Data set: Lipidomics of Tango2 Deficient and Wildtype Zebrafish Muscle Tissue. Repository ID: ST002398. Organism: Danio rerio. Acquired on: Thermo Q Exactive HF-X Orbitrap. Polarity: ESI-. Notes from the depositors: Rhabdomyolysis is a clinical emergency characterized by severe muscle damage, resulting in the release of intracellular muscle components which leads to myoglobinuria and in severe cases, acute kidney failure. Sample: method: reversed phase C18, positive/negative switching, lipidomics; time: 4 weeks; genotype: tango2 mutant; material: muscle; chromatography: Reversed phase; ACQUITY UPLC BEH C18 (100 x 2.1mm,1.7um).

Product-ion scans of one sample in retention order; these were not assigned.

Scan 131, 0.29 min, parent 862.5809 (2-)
moz: [60.123, 60.762, 141.478, 164.624, 165.387, 213.016, 215.765, 333.207, 423.297, 552.381]
abundance: [82, 212, 83, 93, 74, 93, 1000, 91, 86, 89]

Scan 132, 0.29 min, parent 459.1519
moz: [88.119, 158.115, 160.841, 219.024, 226.832, 245.091, 276.836, 411.720, 450.666, 459.153]
abundance: [36, 36, 37, 152, 47, 1000, 34, 35, 33, 314]

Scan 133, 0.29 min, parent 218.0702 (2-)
moz: [127.869, 128.878, 159.860, 172.868, 174.990, 181.897]
abundance: [1000, 82, 268, 40, 24, 59]

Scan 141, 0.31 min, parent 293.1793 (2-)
moz: [57.022, 60.569, 96.959, 164.836, 167.033, 202.582, 219.017, 252.988, 293.180, 295.833]
abundance: [17, 48, 566, 23, 17, 19, 80, 43, 1000, 21]

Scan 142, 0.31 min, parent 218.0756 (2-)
moz: [127.870, 128.878, 159.860, 172.867, 181.897]
abundance: [1000, 93, 254, 50, 64]

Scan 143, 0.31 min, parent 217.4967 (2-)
moz: [125.872, 126.873, 127.870, 128.877, 145.027, 159.860, 172.867, 172.992, 181.897, 219.033]
abundance: [36, 31, 1000, 90, 44, 280, 42, 72, 58, 37]

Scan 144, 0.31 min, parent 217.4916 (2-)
moz: [125.873, 126.873, 127.869, 128.877, 145.026, 159.860, 172.868, 172.993, 181.897]
abundance: [24, 26, 1000, 82, 34, 278, 38, 57, 48]

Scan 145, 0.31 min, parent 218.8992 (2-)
moz: [61.987, 127.869, 128.870, 129.867, 160.841, 161.857, 174.989, 198.982, 199.000, 201.835]
abundance: [386, 510, 364, 806, 480, 269, 1000, 490, 288, 645]

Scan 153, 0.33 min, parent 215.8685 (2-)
moz: [122.893, 125.872, 126.881, 157.863, 170.871]
abundance: [25, 1000, 90, 329, 43]

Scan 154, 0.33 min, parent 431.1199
moz: [119.864, 160.841, 173.058, 199.037, 218.995, 231.075, 269.296, 390.994, 411.005, 431.124]
abundance: [74, 99, 438, 591, 343, 1000, 72, 123, 284, 173]

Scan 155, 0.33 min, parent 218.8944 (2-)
moz: [61.987, 127.870, 128.870, 129.867, 160.842, 174.989, 184.876, 198.982, 201.835, 201.880]
abundance: [437, 566, 431, 944, 788, 1000, 417, 426, 981, 470]

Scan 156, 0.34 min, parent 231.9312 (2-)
moz: [99.925, 115.920, 116.928, 127.870, 143.951, 159.860, 175.942, 181.897, 186.934, 187.942]
abundance: [374, 298, 221, 1000, 248, 297, 545, 400, 227, 333]

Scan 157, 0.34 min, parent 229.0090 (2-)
moz: [80.916, 125.872, 157.862, 181.897, 182.954, 202.887, 204.883, 209.003, 218.739, 229.010]
abundance: [267, 113, 41, 140, 29, 45, 35, 24, 36, 1000]

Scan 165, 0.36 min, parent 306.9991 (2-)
moz: [60.922, 96.959, 217.243, 217.275, 217.305, 266.988, 286.993, 301.642, 301.709, 307.000]
abundance: [33, 41, 28, 109, 36, 76, 266, 27, 43, 1000]

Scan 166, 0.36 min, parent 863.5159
moz: [139.834, 192.852, 213.015, 218.985]
abundance: [353, 351, 640, 1000]

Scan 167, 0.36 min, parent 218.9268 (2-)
moz: [127.869, 128.870, 129.867, 160.842, 174.989, 184.876, 198.999, 201.835, 201.879, 215.254]
abundance: [319, 269, 633, 465, 609, 213, 300, 610, 274, 1000]

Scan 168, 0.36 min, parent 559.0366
moz: [60.928, 63.002, 68.000, 82.932, 88.985, 132.070, 249.024, 277.103, 539.022, 559.036]
abundance: [44, 14, 15, 16, 16, 19, 18, 17, 30, 1000]

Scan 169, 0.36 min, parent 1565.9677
moz: [112.527, 155.387, 164.405, 190.307, 597.391, 710.897, 1051.107]
abundance: [367, 390, 306, 333, 352, 1000, 358]

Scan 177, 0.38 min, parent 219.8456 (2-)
moz: [129.867, 160.842, 161.856, 184.876, 201.835, 201.880, 202.887, 219.845]
abundance: [23, 24, 6, 13, 14, 10, 18, 1000]

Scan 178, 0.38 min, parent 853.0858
moz: [60.921, 68.057, 125.026, 145.074, 213.015, 263.965, 554.119, 701.931, 835.882, 853.088]
abundance: [288, 112, 100, 115, 151, 110, 116, 172, 101, 1000]

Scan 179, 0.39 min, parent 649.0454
moz: [213.015, 215.174, 327.004, 347.013, 367.017, 387.023, 435.024, 580.042, 629.046, 649.045]
abundance: [31, 221, 17, 16, 17, 19, 210, 21, 32, 1000]

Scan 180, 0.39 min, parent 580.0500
moz: [60.925, 215.031, 215.058, 301.711, 367.034, 376.742, 491.046, 559.033, 560.047, 580.050]
abundance: [20, 57, 53, 13, 93, 8, 14, 20, 15, 1000]

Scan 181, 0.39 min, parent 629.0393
moz: [60.922, 107.028, 136.910, 215.034, 277.802, 395.277, 416.031, 609.038, 613.033, 629.039]
abundance: [44, 15, 16, 278, 16, 22, 16, 17, 16, 1000]

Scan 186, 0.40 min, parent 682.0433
moz: [60.920, 143.011, 213.014, 229.010, 239.010, 386.755, 448.797, 453.034, 650.051, 682.044]
abundance: [99, 223, 486, 67, 81, 53, 47, 1000, 114, 561]

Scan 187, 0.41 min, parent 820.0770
moz: [60.919, 78.871, 97.993, 702.522, 804.375, 805.371, 820.081]
abundance: [307, 149, 161, 283, 185, 173, 1000]

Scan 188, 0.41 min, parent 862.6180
moz: [60.922, 76.062, 88.956, 213.014, 290.288, 301.708, 562.564, 582.717, 589.210, 692.245]
abundance: [719, 375, 441, 1000, 489, 947, 423, 430, 424, 428]

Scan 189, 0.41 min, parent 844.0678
moz: [60.631, 105.825, 111.743, 215.599, 217.423, 291.747, 375.264, 844.062]
abundance: [291, 134, 141, 175, 1000, 144, 182, 230]

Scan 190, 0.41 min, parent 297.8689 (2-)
moz: [60.628, 112.985, 125.873, 203.875, 217.413, 219.845, 228.904, 246.869, 260.885, 261.893]
abundance: [63, 74, 88, 53, 220, 406, 42, 180, 260, 1000]

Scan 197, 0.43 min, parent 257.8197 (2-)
moz: [219.846, 221.842, 257.819]
abundance: [469, 1000, 28]

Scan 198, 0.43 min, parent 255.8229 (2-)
moz: [219.845]
abundance: [1000]

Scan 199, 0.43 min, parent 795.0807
moz: [72.071, 213.014, 215.926, 215.952, 305.275, 356.316, 367.686, 633.043, 795.074]
abundance: [128, 128, 1000, 257, 143, 127, 126, 138, 391]

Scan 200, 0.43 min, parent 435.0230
moz: [111.002, 219.007, 219.034, 306.999, 327.006, 347.011, 388.915, 395.006, 415.017, 435.023]
abundance: [6, 20, 10, 6, 18, 23, 6, 8, 20, 1000]

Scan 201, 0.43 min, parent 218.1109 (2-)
moz: [127.869, 128.878, 159.860, 172.868, 181.897]
abundance: [1000, 90, 281, 46, 43]

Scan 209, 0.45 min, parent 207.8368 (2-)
moz: [125.872, 127.870, 157.863, 159.860, 162.839, 163.847, 163.986, 207.838, 219.358]
abundance: [522, 1000, 149, 287, 420, 387, 31, 51, 26]

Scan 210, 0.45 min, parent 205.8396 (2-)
moz: [125.872, 157.863, 160.842, 161.849, 162.982, 205.840]
abundance: [1000, 274, 293, 279, 38, 40]

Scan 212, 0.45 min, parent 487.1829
moz: [54.046, 60.920, 60.923, 72.009, 73.040, 110.922, 173.058, 259.107, 487.183]
abundance: [74, 127, 102, 73, 756, 77, 139, 1000, 607]

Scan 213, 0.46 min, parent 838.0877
moz: [60.917, 123.087, 130.926, 702.110, 702.231, 838.084]
abundance: [965, 336, 358, 444, 591, 1000]

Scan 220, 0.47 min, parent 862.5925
moz: [60.920, 143.155, 171.941, 213.016, 301.707, 435.018, 453.169, 645.687, 702.381, 789.702]
abundance: [891, 338, 313, 554, 1000, 386, 382, 342, 575, 339]

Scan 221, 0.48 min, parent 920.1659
moz: [174.219, 256.908, 395.183, 659.992, 920.164]
abundance: [538, 585, 526, 606, 1000]

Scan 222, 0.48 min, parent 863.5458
moz: [196.931, 213.013, 215.750, 215.777]
abundance: [129, 292, 1000, 563]

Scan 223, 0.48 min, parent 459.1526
moz: [243.779, 245.091, 300.347, 350.409, 459.152]
abundance: [38, 1000, 38, 35, 250]

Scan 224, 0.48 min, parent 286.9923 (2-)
moz: [59.024, 60.622, 160.375, 216.988, 217.590, 226.993, 236.995, 247.000, 266.986, 286.993]
abundance: [42, 31, 28, 31, 134, 36, 53, 49, 125, 1000]

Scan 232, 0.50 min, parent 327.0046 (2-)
moz: [60.604, 94.128, 189.397, 218.021, 218.046, 278.988, 286.993, 307.000, 309.246, 327.005]
abundance: [23, 24, 23, 70, 43, 27, 64, 244, 26, 1000]

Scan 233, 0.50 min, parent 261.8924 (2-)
moz: [160.842, 210.893, 219.053, 219.846, 223.839, 228.903, 242.920, 246.869, 261.893, 279.858]
abundance: [105, 96, 98, 1000, 462, 233, 210, 385, 507, 118]

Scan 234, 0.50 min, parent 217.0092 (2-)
moz: [125.872, 126.873, 127.869, 128.878, 145.026, 159.860, 170.887, 172.993, 181.897, 219.034]
abundance: [101, 78, 1000, 78, 87, 287, 43, 173, 59, 50]

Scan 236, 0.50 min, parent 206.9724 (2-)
moz: [75.002, 118.992, 125.872, 127.870, 157.863, 159.860, 162.838, 162.982, 163.846, 206.972]
abundance: [50, 517, 306, 527, 77, 136, 204, 1000, 226, 279]

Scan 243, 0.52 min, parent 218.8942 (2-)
moz: [61.987, 127.869, 128.870, 129.866, 160.842, 174.990, 175.037, 198.982, 201.835, 202.887]
abundance: [319, 428, 372, 743, 654, 1000, 304, 368, 696, 400]

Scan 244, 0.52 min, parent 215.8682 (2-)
moz: [125.872, 126.881, 157.863, 170.870, 217.492]
abundance: [1000, 75, 271, 39, 28]

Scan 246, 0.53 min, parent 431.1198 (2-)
moz: [60.907, 173.058, 199.038, 215.066, 215.091, 231.075, 390.995, 411.006, 412.005, 431.122]
abundance: [157, 368, 721, 110, 1000, 958, 115, 249, 93, 180]

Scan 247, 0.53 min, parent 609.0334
moz: [56.945, 60.904, 67.919, 71.033, 215.077, 562.928, 609.034]
abundance: [45, 115, 49, 47, 796, 51, 1000]

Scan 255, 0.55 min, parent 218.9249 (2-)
moz: [61.987, 129.867, 160.841, 161.857, 174.990, 184.876, 198.982, 201.835, 201.879, 202.887]
abundance: [389, 1000, 916, 408, 911, 474, 406, 822, 413, 528]

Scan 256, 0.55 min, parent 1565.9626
moz: [111.181, 111.268, 520.583, 627.124, 712.358]
abundance: [274, 260, 296, 265, 1000]

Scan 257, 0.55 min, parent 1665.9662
moz: [152.362, 205.654, 218.059, 218.085, 255.191, 339.831, 561.083, 902.498, 991.731]
abundance: [254, 316, 556, 1000, 300, 261, 325, 275, 304]

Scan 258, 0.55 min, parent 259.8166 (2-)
moz: [60.578, 217.851, 218.745, 221.843, 223.839, 259.819]
abundance: [21, 39, 68, 1000, 633, 27]

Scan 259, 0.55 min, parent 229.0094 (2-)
moz: [80.916, 125.873, 157.863, 181.897, 182.955, 188.997, 202.887, 204.884, 218.724, 229.010]
abundance: [244, 109, 27, 107, 25, 21, 39, 24, 53, 1000]

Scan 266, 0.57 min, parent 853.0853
moz: [60.920, 137.183, 213.015, 698.720, 701.862, 853.090]
abundance: [283, 105, 263, 111, 124, 1000]

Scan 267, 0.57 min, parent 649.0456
moz: [79.932, 213.016, 215.153, 215.178, 347.012, 367.022, 435.022, 580.045, 629.038, 649.046]
abundance: [16, 23, 36, 188, 23, 17, 195, 23, 29, 1000]

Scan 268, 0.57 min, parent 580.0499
moz: [60.926, 215.022, 215.047, 301.710, 367.035, 417.403, 491.050, 559.035, 560.042, 580.050]
abundance: [13, 18, 106, 15, 86, 8, 14, 23, 19, 1000]

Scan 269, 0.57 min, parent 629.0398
moz: [60.923, 96.015, 215.026, 219.949, 234.901, 301.703, 324.820, 481.009, 609.031, 629.040]
abundance: [44, 15, 235, 16, 16, 41, 16, 22, 36, 1000]

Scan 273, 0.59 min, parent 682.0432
moz: [60.920, 143.011, 171.863, 213.015, 243.748, 453.034, 520.293, 582.833, 650.048, 682.043]
abundance: [66, 190, 35, 327, 38, 1000, 38, 37, 69, 504]
